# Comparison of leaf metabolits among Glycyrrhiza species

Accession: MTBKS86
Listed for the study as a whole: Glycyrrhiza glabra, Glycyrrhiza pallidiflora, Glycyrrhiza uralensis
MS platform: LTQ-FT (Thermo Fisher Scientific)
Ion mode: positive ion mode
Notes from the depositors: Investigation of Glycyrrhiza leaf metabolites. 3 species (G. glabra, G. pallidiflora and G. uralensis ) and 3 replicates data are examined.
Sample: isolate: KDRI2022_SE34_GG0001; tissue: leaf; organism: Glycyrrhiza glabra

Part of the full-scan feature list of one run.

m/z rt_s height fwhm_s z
561.124 2195 9.4e4 7 -
419.134 2195 8.6e4 7 -
436.218 2195 3.9e4 7 -
784.267 2195 3.6e4 7 -
441.116 2195 3.3e4 7 -
1101.697 2195 2.9e4 41 -
531.095 2197 4.4e4 8 -
756.309 2199 1.3e5 11 1
577.228 2199 8.2e4 13 1
761.264 2199 8.1e4 8 -
733.235 2199 7.3e4 10 1
756.295 2199 3.5e4 8 -
739.282 2199 3.0e4 8 -
756.270 2199 2.9e4 11 -
973.439 2201 1.2e5 9 1
973.478 2201 8.3e4 9 1
995.484 2201 5.8e4 9 -
819.236 2203 6.3e4 7 -
503.119 2203 4.5e4 9 -
1075.570 2203 3.2e4 10 -
662.238 2206 1.4e5 8 1
870.435 2206 8.3e4 7 -
875.391 2206 6.5e4 9 -
732.281 2206 6.4e4 10 1
854.273 2208 1.2e5 11 1
547.125 2208 6.6e4 7 -
854.251 2208 4.5e4 11 1
859.228 2208 4.4e4 11 1
732.304 2208 4.3e4 9 -
987.482 2208 3.6e4 6 1
907.416 2208 3.5e4 13 1
269.080 2208 3.4e4 4 -
571.181 2208 3.3e4 9 -
837.200 2208 3.1e4 9 -
837.229 2208 3.0e4 13 -
825.237 2209 1.1e5 7 1
825.266 2209 9.7e4 16 1
847.248 2209 8.3e4 7 1
258.562 2209 7.6e4 9 2
847.217 2209 6.0e4 7 1
258.567 2209 4.9e4 9 -
421.142 2209 4.8e4 9 2
259.069 2209 4.0e4 9 -
421.154 2209 3.9e4 7 -
1033.263 2210 1.3e5 7 1
539.116 2210 1.3e5 9 1
258.564 2210 6.5e4 6 2
258.569 2210 6.2e4 6 -
1125.409 2210 5.7e4 9 1
269.081 2210 4.7e4 9 -
259.070 2210 3.6e4 6 -
421.149 2213 1.4e5 8 1
639.165 2213 5.2e4 8 -
417.106 2213 4.9e4 8 -
377.042 2213 4.8e4 13 -
661.175 2213 3.6e4 9 -
379.039 2213 3.2e4 39 -
735.250 2213 2.5e4 12 -
1072.426 2215 3.2e4 6 -
1055.398 2215 3.1e4 8 -
538.192 2215 2.5e4 8 -
1141.398 2217 3.9e4 8 -
839.239 2217 2.4e4 13 -
235.180 2218 1.2e5 12 -
959.504 2218 6.7e4 22 1
834.283 2218 6.7e4 9 -
817.257 2218 6.0e4 10 -
716.286 2218 4.7e4 10 -
281.175 2218 3.9e4 7 -
439.175 2218 2.8e4 7 -
483.205 2220 1.1e5 9 1
702.294 2220 1.1e5 9 1
461.224 2220 9.2e4 9 1
443.228 2220 9.1e4 9 -
483.214 2220 9.0e4 9 -
959.462 2220 8.9e4 10 1
461.233 2220 7.8e4 7 1
1162.539 2220 7.0e4 7 -
726.392 2220 6.9e4 10 -
478.249 2220 6.6e4 9 -
478.259 2220 5.2e4 9 -
943.453 2220 5.2e4 7 -
351.144 2220 4.5e4 9 -
614.311 2220 4.1e4 10 -
981.505 2220 4.0e4 9 1
351.153 2220 3.6e4 9 -
1069.513 2220 3.3e4 7 -
605.187 2220 2.9e4 13 -
479.761 2220 2.8e4 5 -
241.610 2220 2.8e4 7 -
479.745 2220 2.7e4 9 -
760.312 2222 5.2e4 15 1
472.182 2223 1.2e5 8 -
477.137 2223 5.5e4 8 -
477.212 2225 6.8e4 10 -
718.301 2225 3.2e4 10 -
841.405 2225 3.2e4 10 -
943.432 2228 4.4e4 15 -
943.469 2228 3.7e4 11 -
379.039 2228 3.4e4 17 -
